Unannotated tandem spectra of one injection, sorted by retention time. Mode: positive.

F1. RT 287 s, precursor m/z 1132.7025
1132.6984|1000
1088.7203|765
1089.7242|205
1070.6989|163
268.2386|154
1114.6903|127
390.3481|106
772.5318|77
1028.6980|76
798.5123|68
754.5219|68
1096.6843|61
698.4960|58
1052.6989|56
1115.6964|49
816.5211|45
1071.7100|40
742.4847|36

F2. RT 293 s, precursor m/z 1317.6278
405.1442|1000
235.0748|969
423.1545|903
334.1433|895
464.2183|860
522.2229|838
653.3179|748
647.3081|724
494.2285|712
365.1499|688
465.2385|688
378.2057|667
458.2266|598
589.3198|536
383.1604|527
504.2129|465
247.1112|457
296.1282|379

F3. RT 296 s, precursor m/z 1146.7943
1128.7582|1000
1084.8021|658
1129.7609|265
714.5261|223
1102.7373|213
1083.7870|150
1085.7999|148
1110.7490|141
656.4858|132
390.3484|117
198.1604|105
696.5183|105
268.2385|99
1071.7468|90
1072.7614|79
1092.7605|79
678.5099|59
997.4846|56

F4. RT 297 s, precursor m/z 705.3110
705.3112|1000
558.2425|250
687.3009|83
512.2368|60
540.2314|48
459.1733|45
661.2855|44
559.2454|42
514.2151|21
441.1638|20
374.1687|19
688.3033|18
643.2716|10
675.2993|10
669.2897|10
662.2878|9

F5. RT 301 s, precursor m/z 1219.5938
567.2820|1000
235.0749|949
402.2028|911
384.1917|889
334.1435|827
405.1445|813
522.2233|791
423.1550|770
1174.7631|692
285.1238|688
494.2279|673
1175.7628|666
653.3187|658
378.2057|632
303.1341|606
458.2268|508
465.2386|442
486.2025|435

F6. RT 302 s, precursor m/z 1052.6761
1052.6707|1000
1034.6594|611
322.2127|293
435.2973|271
1035.6661|200
209.1283|185
1016.6485|177
434.2291|163
506.3349|147
129.1023|126
282.1810|126
310.1765|111
371.1925|110
303.1345|107
402.2027|94
181.1338|92
258.1096|83
240.0975|77

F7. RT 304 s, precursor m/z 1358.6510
122.0601|1000
365.1498|536
464.2184|518
363.1916|479
383.1602|435
407.1562|356
336.1555|353
317.1860|311
231.1704|293
524.2351|284
506.2247|266
482.2294|257
686.3190|254
296.1283|245
345.1810|200
237.0871|187
488.2142|186
355.1653|184

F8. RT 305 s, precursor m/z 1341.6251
677.3123|1000
687.3006|142
122.0601|127
564.2281|94
1341.6237|92
678.3152|72
365.1500|57
383.1597|47
633.2838|41
363.1913|39
464.2176|34
317.1861|33
231.1707|33
659.3016|31
407.1564|30

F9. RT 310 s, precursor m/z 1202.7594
1202.7521|1000
1158.7618|817
371.1926|252
1140.7512|232
1159.7661|214
1184.7416|190
231.1703|127
294.1448|120
565.2656|118
389.2029|116
258.1085|115
488.2719|114
300.1919|112
470.2617|102
240.0979|101
195.0765|96
1166.7294|88
1098.7393|86

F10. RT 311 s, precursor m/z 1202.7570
1202.7527|1000
1158.7629|792
371.1926|224
1140.7523|192
1159.7653|177
1184.7428|163
231.1705|115
258.1085|115
565.2661|109
294.1447|102
488.2720|93
470.2610|91
240.0978|89
389.2032|88
300.1919|87
195.0765|83
312.1554|81
400.1869|77

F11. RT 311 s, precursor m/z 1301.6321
389.1491|1000
464.2184|776
365.1497|764
258.1086|706
383.1602|696
647.3082|685
231.1704|605
407.1597|526
506.2280|524
488.2179|518
318.1483|502
296.1280|434
240.0979|409
482.2287|370
219.0800|355
470.2080|348
231.1163|312
355.1653|309

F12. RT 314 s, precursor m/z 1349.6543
371.1927|1000
488.2717|542
258.1086|479
389.2032|450
470.2614|417
631.3136|383
240.0979|352
231.1704|338
300.1920|311
452.2503|286
460.2767|238
367.1655|228
466.2341|212
213.1599|210
201.1233|201
280.1333|189
343.1980|178
282.1811|175

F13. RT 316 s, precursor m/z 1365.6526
447.1223|1000
371.1929|603
488.2720|523
465.1332|432
231.1706|365
470.2621|314
389.2028|305
258.1087|301
578.2172|262
452.2499|260
213.1598|249
344.2546|240
427.2231|238
240.0982|237
300.1922|229
526.2918|225
546.1896|213
667.3019|209

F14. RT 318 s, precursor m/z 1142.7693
1142.7673|1000
1124.7570|359
1125.7614|89
1106.7454|62
341.2961|13
1107.7473|11

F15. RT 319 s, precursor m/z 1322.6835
371.1929|1000
464.2187|651
365.1499|609
231.1703|505
488.2721|501
383.1604|493
258.1087|466
389.2032|423
122.0602|385
470.2618|371
686.3207|368
240.0979|359
300.1922|332
452.2507|305
296.1287|294
355.1656|290
213.0913|220
613.2843|216

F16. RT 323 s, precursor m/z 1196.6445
284.1606|1000
302.1711|713
401.2397|591
464.2184|396
365.1498|374
213.1599|371
647.3080|353
231.1705|334
383.1604|328
373.2447|257
296.1282|214
383.2290|199
482.2289|197
185.1649|171
344.2546|170
355.1654|142
629.2974|115
213.0912|102

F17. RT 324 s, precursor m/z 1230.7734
1230.7693|1000
1186.7772|819
1168.7545|274
1212.7432|235
1187.7784|230
1150.7393|97
1194.7319|95
1169.7533|75
1213.7445|75
1126.7609|74
1185.7814|54
1151.7439|33
1195.7323|32
1154.7681|26

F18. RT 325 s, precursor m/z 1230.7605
1230.7621|1000
1186.7711|797
1168.7520|299
1212.7405|287
1187.7719|218
1194.7301|120
1150.7374|108
1213.7434|94
1169.7534|87
1126.7504|62
1185.7808|48
1195.7285|36
1151.7382|31
1132.7305|31
1176.7235|26

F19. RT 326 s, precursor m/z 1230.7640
1230.7697|1000
1186.7797|814
1168.7554|270
1212.7441|249
1187.7811|214
1194.7332|98
1150.7391|91
1213.7465|73
1169.7567|67
1126.7654|67
1185.7800|61
1154.7678|31
1195.7314|27
1151.7449|27
1198.7563|26
1132.7284|25

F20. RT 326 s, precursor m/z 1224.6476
371.1928|1000
384.1921|906
402.2026|667
285.1236|659
606.2928|580
303.1341|565
470.2614|464
488.2718|448
258.1087|431
231.1705|406
389.2031|376
452.2506|341
300.1920|339
240.0982|287
213.1599|282
282.1814|239
343.1979|232
201.1234|211

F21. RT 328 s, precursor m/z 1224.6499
371.1929|1000
384.1922|908
402.2029|745
285.1236|685
606.2928|603
303.1343|518
389.2035|484
231.1706|477
258.1089|442
488.2723|424
470.2616|391
300.1921|355
613.2872|305
452.2511|273
240.0981|264
282.1815|261
657.3219|254
213.1599|232

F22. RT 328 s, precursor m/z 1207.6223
641.3486|1000
1207.6237|126
642.3514|114
528.2642|72
589.2640|61
623.3378|32
597.3198|31

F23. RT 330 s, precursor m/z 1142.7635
1142.7683|1000
1124.7583|169
1125.7610|49
1106.7476|30
1110.7434|27
1098.7401|14
1092.7365|10
341.2965|10
1111.7473|9
1088.7333|9
1107.7521|8
1074.7228|7
1099.7461|6
1093.7301|6
1036.6923|5
1080.7289|5
1054.7076|5

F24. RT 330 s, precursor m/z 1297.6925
371.1928|1000
389.2032|496
365.1498|444
258.1086|429
464.2183|398
647.3082|384
383.1606|358
240.0977|270
245.1861|257
502.2873|249
201.1236|237
314.2077|220
484.2765|215
353.1824|211
296.1284|202
343.1978|196
227.1756|194
355.1653|184

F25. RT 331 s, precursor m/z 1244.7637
1244.7720|1000
1200.7799|902
1182.7677|274
1226.7560|253
1201.7805|201
1212.7732|143
1168.7842|119
1208.7446|90
1164.7531|86
1227.7581|81
1183.7701|70
1140.7621|65
1150.7690|51
1213.7761|35
1194.7565|34
355.2747|33
1209.7445|28
1176.7479|27

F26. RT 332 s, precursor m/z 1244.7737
1244.7892|1000
1200.7976|784
1212.7736|299
1168.7836|267
1182.7802|253
1226.7689|241
1201.7998|172
1194.7618|94
1208.7595|81
1150.7749|80
1164.7716|75
1140.7808|72
1227.7676|58
1213.7758|55
1169.7856|55
1183.7861|52
341.2957|38
1132.7598|38

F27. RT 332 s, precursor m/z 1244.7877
1244.7938|1000
1200.8020|688
1212.7739|283
1168.7839|260
1182.7872|202
1201.8027|199
1226.7756|194
1194.7623|84
1213.7771|83
1150.7733|77
1169.7860|77
1208.7666|66
1227.7733|63
1183.7858|59
1164.7747|51
1140.7789|47
341.2954|39
1132.7611|37

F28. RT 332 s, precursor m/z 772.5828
772.5844|1000
358.3220|212
432.3588|30
754.5736|29
359.3255|26
341.2953|18
755.5794|10
498.4056|9

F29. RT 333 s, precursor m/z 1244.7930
1244.7944|1000
1200.8031|717
1212.7719|243
1168.7834|231
1201.8081|216
1226.7780|205
1182.7861|185
1150.7711|87
1194.7600|84
1169.7883|70
1213.7782|62
1208.7656|57
1227.7820|55
1164.7754|52
1183.7854|50
1140.7802|48
341.2956|35
1176.7522|34

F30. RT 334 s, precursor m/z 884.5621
840.5737|1000
884.5636|417
841.5768|247
512.4213|243
780.5522|105
700.4902|97
372.3376|90
341.2954|45
513.4246|39
770.5215|31

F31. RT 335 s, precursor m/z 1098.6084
284.1606|1000
302.1712|728
384.1921|686
567.2818|556
401.2397|540
285.1234|496
303.1341|477
402.2026|468
231.1705|348
213.1598|324
373.2448|279
383.2288|204
185.1651|178
275.1391|142
344.2546|136
356.1971|134
300.1920|127
514.3238|92

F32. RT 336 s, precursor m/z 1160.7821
1160.7817|1000
1142.7729|252
1143.7745|87
1116.7375|67
1115.7386|49
1098.7144|28
1097.7308|24
284.1611|15
384.1940|14
1036.7095|12
1124.7263|12
1141.8113|11
1117.7365|10
1088.6946|10
285.1240|10
121.1015|9
303.1344|9
1080.7236|9

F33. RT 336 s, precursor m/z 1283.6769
647.3082|1000
213.0913|898
371.1931|879
171.0809|727
464.2184|518
383.1604|505
488.2724|435
258.1086|429
389.2034|400
296.1283|384
365.1497|369
470.2613|351
231.1703|331
300.1918|311
482.2291|305
240.0980|273
452.2516|261
665.3177|222

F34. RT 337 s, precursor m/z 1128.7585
1128.7621|1000
1110.7485|120
1111.7463|34
1109.7649|29
806.5880|18
1092.7605|17
1084.7251|11
448.3543|7
341.2965|7
1091.7543|6

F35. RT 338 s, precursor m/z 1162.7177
1162.7162|1000
1118.7313|729
1144.7080|394
1100.7209|378
1119.7345|208
1126.7002|167
1082.7109|156
1145.7118|113
1101.7234|96
1127.7040|54
1058.7115|51
1064.6984|49
1083.7134|39
1143.7750|39
1108.6899|38
304.2753|32
736.5466|24
1040.7019|22

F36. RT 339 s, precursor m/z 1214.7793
1214.7725|1000
1170.7838|797
1171.7845|226
1196.7520|215
1152.7670|203
1178.7465|109
1134.7574|82
806.5892|67
1110.7700|67
1197.7550|63
1153.7677|59
1160.7556|45
1116.7677|34
1179.7450|33

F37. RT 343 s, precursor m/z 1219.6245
1174.7849|1000
1175.7871|407
1156.7738|312
1200.7643|292
405.1769|177
384.1920|174
567.2815|148
1157.7771|141
303.1340|135
285.1235|133
402.2026|122
1201.7660|121
1138.7629|110
1182.7532|105
1114.7627|97
231.1706|93
247.1442|87
334.1767|85

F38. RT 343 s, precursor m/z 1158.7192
1114.7361|1000
1158.7277|896
1096.7253|510
1140.7037|386
1115.7383|261
1078.7140|172
1122.7010|146
1097.7294|128
1141.7112|116
1054.7142|89
1123.7081|53
1060.7029|41
1079.7220|37
1036.7056|35
358.3219|34
1139.7821|33

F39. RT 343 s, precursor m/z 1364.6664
447.1224|1000
677.2856|729
344.2545|652
465.1331|618
213.1599|551
231.1705|428
546.1903|321
667.3016|314
564.2017|301
378.1013|270
488.2724|254
695.2957|225
279.1705|205
518.1937|205
300.1916|205
578.2176|201
776.3547|182
185.1650|177

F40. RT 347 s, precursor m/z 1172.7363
1172.7336|1000
1128.7520|953
1110.7417|360
1154.7284|317
1129.7552|297
1136.7190|114
1155.7332|109
1092.7303|102
1111.7448|100
1068.7316|84
1137.7234|40
341.2953|33

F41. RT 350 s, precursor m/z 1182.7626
1182.7618|1000
1138.7729|901
1139.7744|263
1120.7555|215
1164.7483|214
1137.7578|121
1084.6689|114
1078.7490|110
1083.6724|81
1121.7694|67
1146.7480|51
1163.7438|48
358.3229|46
242.1865|43
1165.7551|43
1085.6780|39
776.4895|37
1082.6688|36

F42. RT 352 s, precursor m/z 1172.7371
1172.7277|1000
1128.7515|864
1154.7240|329
1110.7362|314
1129.7592|260
1155.7281|105
1136.7113|103
1111.7460|95
1068.7275|85
1092.7223|76
1096.7266|75
1141.7195|58
1140.7007|54
341.2959|46
412.4153|35
537.0709|34
370.8807|33
561.0685|31

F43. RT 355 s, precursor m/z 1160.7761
1160.7783|1000
1142.7676|116
1143.7705|30
341.2949|10
1124.7476|6

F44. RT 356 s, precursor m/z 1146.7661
1146.7662|1000
1128.7522|182
1102.7498|57
1129.7550|54
1127.7776|28
1042.7307|25
1103.7523|24
1110.7361|20
318.1454|19
1084.7400|14
285.1235|9
341.2956|9
120.0808|9
336.1561|8
402.2028|8
1043.7310|8
750.6591|7
123.0806|7

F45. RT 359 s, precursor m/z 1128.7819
1128.7689|1000
1110.7557|196
1111.7577|60
1092.7465|33
341.2949|10
1093.7449|8
1066.7264|7

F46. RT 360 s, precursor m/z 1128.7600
1128.7585|1000
1110.7465|216
1111.7487|57
1092.7319|38
1093.7410|10
341.2953|7
358.3210|7

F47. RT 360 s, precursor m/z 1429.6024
591.2624|1000
359.1563|744
448.2040|542
319.1613|460
502.2146|383
776.3311|302
484.2040|248
687.2839|103
147.0764|96
290.1347|80
669.2728|78
430.1934|77
185.0921|65
592.2656|63
979.4105|61
301.1529|60
573.2518|53
474.2193|51

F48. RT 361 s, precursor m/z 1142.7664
1142.7679|1000
1124.7571|106
1125.7605|28
341.2953|10
1106.7457|9

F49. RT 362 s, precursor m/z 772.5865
772.5836|1000
358.3217|216
754.5729|32
432.3585|32
359.3250|23
292.1543|20
341.2952|17
154.0863|11
121.1011|9
755.5764|8
314.1748|7
498.4054|7
358.2013|7

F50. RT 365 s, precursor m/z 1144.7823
1144.7838|1000
1126.7729|106
1127.7767|31
1108.7622|9
341.2949|9
1100.7379|7

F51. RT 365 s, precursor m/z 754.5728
754.5732|1000
358.3218|237
359.3251|24
341.2953|10
698.5350|10
292.1542|7
528.4164|7

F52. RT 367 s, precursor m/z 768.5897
768.5890|1000
372.3374|146
341.2952|28
698.5365|21
373.3407|17
542.4313|8
121.1012|7
699.5391|6

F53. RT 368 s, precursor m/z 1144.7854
1144.7838|1000
1126.7731|105
1127.7769|29
1100.7365|13
341.2951|10
1108.7644|8

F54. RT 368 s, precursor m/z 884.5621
840.5735|1000
884.5630|394
841.5763|255
512.4210|172
780.5522|137
700.4897|134
372.3374|68
341.2952|57
542.4316|44
781.5552|31

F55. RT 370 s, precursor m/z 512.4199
512.4211|1000
372.3374|564
373.3407|84
358.3218|27
341.2951|19

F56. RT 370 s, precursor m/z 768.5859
768.5890|1000
372.3374|130
341.2951|29
698.5365|21
373.3409|15
121.1012|7
542.4313|7
699.5389|6
544.4098|5
358.3214|5

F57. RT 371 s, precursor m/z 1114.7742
1114.7727|1000
1097.7650|732
1096.7618|489
1079.7544|224
1078.7505|172
1098.7667|154
1061.7439|87
1060.7401|57
1080.7584|34

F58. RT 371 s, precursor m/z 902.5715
858.5836|1000
902.5732|494
859.5867|266
512.4210|172
798.5621|112
718.5002|86
784.5471|82
840.5726|79
372.3372|69
341.2951|64
542.4316|47
799.5667|30

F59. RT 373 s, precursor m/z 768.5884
768.5895|1000
372.3376|123
341.2955|25
373.3409|17
698.5360|16
544.4116|14
358.3221|12
121.1012|10
542.4311|7
699.5400|6
616.4679|5

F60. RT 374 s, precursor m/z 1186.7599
1186.7570|1000
1142.7670|725
1168.7460|413
1124.7559|400
1150.7354|221
1143.7709|206
1106.7458|195
1088.7354|134
1169.7501|125
1132.7250|114
1082.7458|95
1125.7605|92
1028.7145|78
1151.7379|63
1107.7482|52
1046.7240|48
1133.7271|38
776.5773|38

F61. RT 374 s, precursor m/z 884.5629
840.5735|1000
884.5638|430
841.5766|280
512.4215|181
780.5522|158
700.4902|118
372.3377|71
341.2953|62
542.4324|45
781.5552|39
770.5196|35
299.2583|34
701.4930|30

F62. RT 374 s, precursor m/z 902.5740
858.5841|1000
902.5739|526
859.5874|256
512.4214|171
798.5632|105
840.5737|72
718.5006|72
784.5472|71
372.3376|63
341.2954|61
788.5326|37
542.4308|36

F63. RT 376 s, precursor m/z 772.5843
772.5839|1000
358.3218|215
432.3585|32
754.5729|29
359.3251|25
341.2953|16
130.0864|10
755.5789|9
121.1012|8

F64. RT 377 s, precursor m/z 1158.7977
1158.7983|1000
1126.7723|231
1127.7737|46
1140.7906|33
1108.7605|18
341.2961|9
1141.7977|9
1112.7626|8

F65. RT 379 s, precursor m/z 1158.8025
1158.7990|1000
1126.7719|167
1140.7874|59
1127.7758|43
1108.7633|15
1141.7899|12
1112.7542|11
1122.7313|9
756.3243|7
198.0201|7
127.8675|6
121.1013|6

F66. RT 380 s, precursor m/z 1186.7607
1186.7579|1000
1142.7673|741
1168.7471|425
1124.7573|408
1143.7692|237
1150.7358|197
1106.7452|186
1169.7487|132
1088.7367|131
1132.7214|97
1125.7587|94
1151.7397|90
1082.7443|79
1126.7736|79
1028.7178|75
1107.7479|59
1046.7302|58
1070.7190|55

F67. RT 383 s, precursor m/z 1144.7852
1144.7843|1000
1111.7808|196
1112.7788|172
1126.7744|95
1093.7661|37
1113.7809|29
1125.8042|27
1094.7676|24
1127.7714|23
300.2625|13
1100.7415|11
1075.7540|9
299.2582|9
1082.7371|8
1107.7761|7
901.8010|7
547.5203|7
1076.7570|7

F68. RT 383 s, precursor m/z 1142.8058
1110.7775|1000
1142.8041|961
1111.7809|327
1092.7672|169
299.2580|97
1124.7990|79
1093.7682|44
1074.7535|40

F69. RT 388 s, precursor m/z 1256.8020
1256.7996|1000
1212.8092|869
1194.7982|419
1238.7892|400
1213.8116|253
1176.7891|157
1239.7911|155
1195.8042|149
1220.7777|143
1152.7843|94
1221.7789|52
1134.7788|38
1158.7720|38
1177.7961|36
1202.7703|36
830.6305|30

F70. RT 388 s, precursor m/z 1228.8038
1196.7773|1000
1152.7876|896
1178.7667|569
1134.7770|484
1160.7561|335
1116.7661|298
1197.7806|285
1153.7910|255
1179.7699|166
1056.7458|162
1135.7802|131
1074.7554|123
1161.7585|90
1117.7687|78
583.2625|77
1184.8135|67
1092.7650|67
1228.8025|47

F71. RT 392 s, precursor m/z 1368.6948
464.2184|1000
482.2288|710
231.1705|629
365.1495|599
383.1599|569
629.2982|553
952.5343|483
120.0809|389
334.1770|335
698.3206|332
300.1922|331
296.1284|306
785.4208|289
452.2516|288
601.3047|254
868.3901|249
470.2603|249
201.1232|247

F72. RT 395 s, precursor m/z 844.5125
782.4810|1000
750.4920|665
768.5026|616
812.5286|586
844.5208|523
800.4893|508
826.5076|434
794.5181|380
764.4705|322
783.4841|289
609.4125|215
808.4973|212
751.4952|156
813.5329|152
769.5059|148
827.5109|147
139.1118|146
801.4913|145

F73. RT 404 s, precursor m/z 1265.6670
464.2184|1000
482.2288|831
365.1498|682
383.1603|636
629.2974|576
231.1705|553
120.0819|390
296.1282|343
300.1919|315
436.2233|315
334.1762|297
371.1924|287
213.1598|262
201.1234|257
698.3199|237
452.2505|229
187.1078|220
171.0816|214

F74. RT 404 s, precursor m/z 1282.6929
464.2184|1000
482.2289|894
629.2973|617
365.1498|572
383.1604|563
231.1705|550
952.5353|521
334.1763|372
120.0808|365
300.1919|346
296.1282|317
371.1924|293
213.1599|282
436.2234|278
698.3193|277
201.1234|268
452.2506|263
868.3873|259

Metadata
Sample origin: Streptomyces sp.
Mass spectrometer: Q Exactive
Run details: time: 14 days; material: culture extract; extract: methanol; method: C18 reversed phase, positive mode DDA, Q Exactive; medium: ISP-2 agar
Project: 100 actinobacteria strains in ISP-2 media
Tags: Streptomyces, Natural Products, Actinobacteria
